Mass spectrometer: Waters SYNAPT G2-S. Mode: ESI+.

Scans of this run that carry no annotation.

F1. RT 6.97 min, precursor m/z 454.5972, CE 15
(120.080) 100 / (110.073) 92 / (221.031) 86 / (132.081) 84 / (365.656) 66 / (198.065) 60 / (353.090) 58 / (438.151) 55 / (126.057) 53 / (153.063) 53
(360.148) 53 / (334.228) 52 / (407.432) 50 / (129.102) 49 / (214.049) 49 / (120.086) 48 / (159.095) 47 / (406.713) 47

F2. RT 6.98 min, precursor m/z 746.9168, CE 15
(746.919) 100 / (675.325) 80 / (126.056) 78 / (674.361) 71 / (711.281) 71 / (735.338) 70 / (648.656) 68 / (673.684) 67 / (665.112) 66 / (708.356) 66
(548.383) 65 / (488.767) 60 / (704.045) 58 / (730.169) 58 / (732.859) 57 / (736.282) 56 / (138.054) 54 / (652.240) 54

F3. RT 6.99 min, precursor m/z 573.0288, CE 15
(129.104) 100 / (176.084) 91 / (529.784) 74 / (491.277) 73 / (515.062) 70 / (434.684) 67 / (560.615) 65 / (393.229) 64 / (171.039) 63 / (110.072) 62
(559.834) 62 / (247.951) 58 / (192.116) 56 / (278.074) 55 / (153.067) 54 / (341.195) 51 / (505.253) 51 / (543.273) 51

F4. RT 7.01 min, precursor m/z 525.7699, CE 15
(110.073) 100 / (129.101) 58 / (129.066) 44 / (503.592) 35 / (197.103) 32 / (464.758) 29 / (243.076) 25 / (180.111) 25 / (479.988) 25 / (503.578) 25
(156.077) 23 / (209.102) 23 / (104.054) 22 / (122.072) 22 / (201.897) 22 / (503.901) 22 / (136.062) 21 / (443.262) 21

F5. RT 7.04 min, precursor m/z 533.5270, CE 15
(131.083) 100 / (214.121) 89 / (235.117) 81 / (513.011) 80 / (129.104) 75 / (523.276) 75 / (449.226) 75 / (183.093) 71 / (484.464) 64 / (370.192) 58
(347.664) 56 / (277.112) 56 / (116.071) 54 / (500.738) 54 / (203.038) 53 / (218.075) 52 / (346.034) 52 / (443.259) 52

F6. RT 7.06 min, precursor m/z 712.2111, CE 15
(129.104) 100 / (704.211) 87 / (585.593) 62 / (690.091) 58 / (685.360) 55 / (203.101) 51 / (130.050) 49 / (110.072) 48 / (658.742) 46 / (614.287) 45
(706.384) 45 / (569.244) 43 / (658.932) 42 / (675.307) 42 / (639.815) 41 / (620.904) 40 / (623.305) 39 / (601.303) 38

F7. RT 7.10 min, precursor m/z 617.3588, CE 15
(617.358) 100 / (136.076) 13 / (399.236) 8 / (492.775) 5 / (129.101) 4 / (211.153) 4 / (555.353) 3 / (119.049) 3 / (612.662) 3 / (110.073) 3
(253.160) 3 / (141.104) 3 / (470.309) 3 / (211.158) 3 / (202.086) 3 / (526.605) 3 / (112.087) 3 / (417.241) 3

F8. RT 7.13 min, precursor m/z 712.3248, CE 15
(712.319) 100 / (705.936) 50 / (129.101) 44 / (643.524) 39 / (595.797) 37 / (589.266) 35 / (110.072) 34 / (667.973) 34 / (568.241) 33 / (678.588) 33
(705.860) 29 / (407.232) 28 / (661.275) 28 / (495.873) 27 / (704.531) 27 / (686.314) 27 / (673.835) 27 / (230.115) 25

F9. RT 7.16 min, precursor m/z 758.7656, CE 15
(129.102) 100 / (245.079) 81 / (316.111) 76 / (187.070) 53 / (227.063) 50 / (755.360) 45 / (387.151) 37 / (189.090) 35 / (144.064) 32 / (717.884) 31
(169.097) 30 / (171.077) 30 / (199.070) 28 / (288.118) 28 / (709.668) 27 / (217.082) 26 / (702.689) 26 / (695.539) 26

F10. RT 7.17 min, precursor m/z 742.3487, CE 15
(729.476) 100 / (648.295) 96 / (698.177) 87 / (613.536) 85 / (582.571) 80 / (685.323) 78 / (607.962) 77 / (127.050) 73 / (625.274) 70 / (672.353) 70
(736.571) 70 / (742.348) 68 / (689.304) 68 / (522.514) 67 / (108.048) 66 / (732.364) 65 / (542.232) 64 / (680.583) 64

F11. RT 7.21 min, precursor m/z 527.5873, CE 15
(343.027) 100 / (498.310) 88 / (408.862) 85 / (183.151) 84 / (275.961) 79 / (420.692) 75 / (110.072) 70 / (461.733) 70 / (229.090) 67 / (212.138) 64
(471.762) 60 / (130.050) 57 / (187.069) 55 / (334.117) 53 / (462.750) 53 / (512.251) 53 / (129.102) 50 / (293.167) 50

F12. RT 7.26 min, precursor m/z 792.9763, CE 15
(775.376) 100 / (773.365) 75 / (777.653) 75 / (752.723) 69 / (782.394) 62 / (789.059) 61 / (761.594) 60 / (316.108) 57 / (785.339) 56 / (519.294) 56
(173.055) 56 / (769.773) 56 / (789.137) 56 / (748.360) 54 / (485.702) 53 / (214.118) 53 / (702.017) 52 / (771.827) 52

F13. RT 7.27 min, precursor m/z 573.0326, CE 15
(129.103) 100 / (511.529) 62 / (115.088) 47 / (159.076) 40 / (211.081) 40 / (477.217) 39 / (342.206) 36 / (523.078) 36 / (425.159) 35 / (217.078) 34
(336.865) 33 / (564.897) 33 / (522.623) 31 / (397.906) 31 / (570.268) 30 / (545.771) 29 / (181.099) 28 / (550.589) 28

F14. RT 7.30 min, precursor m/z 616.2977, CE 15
(616.298) 100 / (593.762) 27 / (120.082) 22 / (593.776) 21 / (585.253) 21 / (594.268) 20 / (129.103) 14 / (585.762) 13 / (584.763) 12 / (594.771) 11
(579.304) 9 / (549.270) 9 / (585.747) 8 / (607.292) 8 / (585.269) 8 / (110.072) 8 / (563.759) 7 / (559.283) 7

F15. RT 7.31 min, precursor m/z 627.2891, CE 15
(627.290) 100 / (604.756) 47 / (605.264) 31 / (589.759) 25 / (618.287) 21 / (618.782) 21 / (605.762) 18 / (573.727) 17 / (577.455) 14 / (612.775) 13
(613.282) 12 / (129.105) 12 / (613.041) 12 / (598.269) 12 / (595.753) 11 / (582.241) 10 / (552.213) 10 / (570.507) 10

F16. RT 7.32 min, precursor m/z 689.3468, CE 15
(129.103) 100 / (658.326) 100 / (683.842) 96 / (655.345) 90 / (665.309) 89 / (685.324) 73 / (102.058) 69 / (540.037) 68 / (490.441) 67 / (629.586) 66
(646.299) 66 / (659.460) 63 / (679.707) 63 / (110.072) 60 / (555.989) 57 / (652.615) 57 / (653.603) 55 / (676.859) 54

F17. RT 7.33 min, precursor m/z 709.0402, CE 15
(686.369) 100 / (607.792) 71 / (129.103) 71 / (650.242) 67 / (705.221) 67 / (684.291) 65 / (634.667) 58 / (692.371) 58 / (195.999) 51 / (662.122) 50
(551.935) 49 / (622.561) 48 / (685.330) 48 / (577.805) 47 / (700.812) 47 / (682.249) 46 / (646.949) 45 / (686.313) 43

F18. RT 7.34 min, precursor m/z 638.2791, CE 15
(110.072) 100 / (589.510) 90 / (565.293) 53 / (629.780) 51 / (329.054) 49 / (444.190) 46 / (575.768) 41 / (572.019) 40 / (623.604) 39 / (565.854) 38
(629.286) 38 / (533.154) 37 / (510.230) 37 / (195.114) 34 / (468.231) 31 / (264.135) 31 / (628.330) 30 / (546.642) 30

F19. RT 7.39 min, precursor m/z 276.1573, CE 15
(201.046) 100 / (173.053) 13 / (178.079) 11 / (202.049) 9 / (171.033) 8 / (157.109) 7 / (219.079) 7 / (183.038) 7 / (235.072) 6 / (179.082) 6
(191.086) 6 / (173.048) 5 / (265.082) 5 / (247.073) 5 / (189.071) 5 / (211.098) 5 / (128.062) 4 / (165.074) 4

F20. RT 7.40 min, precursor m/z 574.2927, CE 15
(129.102) 100 / (226.117) 46 / (209.094) 34 / (531.901) 28 / (488.152) 27 / (484.807) 25 / (185.092) 23 / (112.088) 20 / (519.865) 20 / (481.264) 20
(571.076) 18 / (488.249) 17 / (342.140) 17 / (240.133) 17 / (199.107) 17 / (528.690) 17 / (453.904) 15 / (508.025) 15

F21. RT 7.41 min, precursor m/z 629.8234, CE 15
(129.101) 100 / (515.775) 72 / (270.143) 61 / (136.078) 61 / (516.770) 57 / (598.247) 55 / (626.995) 51 / (622.083) 47 / (110.070) 44 / (181.099) 42
(381.216) 40 / (617.583) 38 / (326.155) 34 / (115.088) 34 / (516.279) 33 / (615.288) 33 / (167.083) 32 / (586.296) 31

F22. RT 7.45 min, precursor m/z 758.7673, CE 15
(227.066) 100 / (316.110) 76 / (133.061) 68 / (288.116) 66 / (169.097) 52 / (187.071) 51 / (286.101) 51 / (245.076) 47 / (129.100) 43 / (159.076) 39
(112.040) 39 / (157.060) 37 / (443.192) 34 / (171.078) 32 / (229.119) 29 / (189.085) 29 / (268.097) 29 / (205.098) 28

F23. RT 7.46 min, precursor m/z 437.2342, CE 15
(437.234) 100

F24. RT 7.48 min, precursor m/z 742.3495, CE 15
(742.349) 100 / (655.471) 71 / (110.071) 47 / (570.042) 42 / (711.763) 42 / (499.739) 39 / (734.002) 38 / (714.051) 37 / (643.154) 36 / (572.952) 34
(481.284) 34 / (649.309) 33 / (709.675) 32 / (671.332) 32 / (662.313) 31 / (714.669) 31 / (739.191) 31 / (699.095) 30

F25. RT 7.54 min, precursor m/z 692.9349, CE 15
(129.102) 100 / (655.944) 89 / (661.352) 83 / (656.146) 69 / (661.755) 66 / (656.327) 53 / (587.306) 52 / (652.741) 52 / (655.738) 51 / (685.356) 50
(453.031) 50 / (567.696) 49 / (635.318) 46 / (209.092) 42 / (663.585) 39 / (586.716) 38 / (623.995) 38 / (670.523) 38

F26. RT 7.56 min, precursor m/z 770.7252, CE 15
(770.728) 100 / (129.103) 31 / (240.135) 10 / (767.894) 7 / (767.563) 7 / (768.387) 6 / (213.086) 6 / (226.117) 6 / (768.057) 5 / (130.106) 5
(768.075) 5 / (767.734) 4 / (658.826) 4 / (765.044) 3 / (185.093) 3 / (764.394) 3 / (183.151) 3 / (216.135) 3

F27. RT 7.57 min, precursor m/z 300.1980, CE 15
(140.989) 100 / (202.111) 98 / (100.953) 90 / (195.891) 88 / (198.904) 88 / (108.080) 80 / (124.995) 80 / (139.065) 78 / (110.957) 74 / (168.067) 74
(181.018) 72 / (255.847) 72 / (109.988) 70 / (225.075) 64 / (129.902) 62 / (181.023) 60 / (118.078) 58 / (187.010) 58

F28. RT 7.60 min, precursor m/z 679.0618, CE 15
(129.103) 100 / (655.744) 51 / (655.945) 41 / (240.134) 24 / (226.119) 20 / (655.545) 20 / (661.341) 18 / (656.135) 15 / (655.935) 14 / (656.334) 14
(656.151) 13 / (585.250) 13 / (222.124) 13 / (656.354) 12 / (213.085) 12 / (652.537) 11 / (185.093) 11 / (638.728) 10

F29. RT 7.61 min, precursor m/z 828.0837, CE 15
(828.081) 100 / (129.102) 17 / (826.426) 9 / (825.083) 7 / (825.420) 7 / (825.249) 6 / (226.118) 5 / (213.086) 4 / (825.572) 4 / (825.752) 4
(824.911) 3 / (810.576) 3 / (774.146) 3 / (769.641) 3 / (825.070) 3 / (240.132) 3 / (822.415) 3 / (313.184) 2

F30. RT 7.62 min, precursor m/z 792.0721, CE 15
(792.068) 100 / (129.102) 24 / (789.406) 10 / (226.118) 9 / (789.058) 8 / (722.862) 7 / (240.136) 6 / (774.145) 6 / (213.085) 5 / (723.364) 5
(788.896) 5 / (773.891) 4 / (789.381) 4 / (789.225) 4 / (789.737) 3 / (745.127) 3 / (185.091) 3 / (789.080) 3
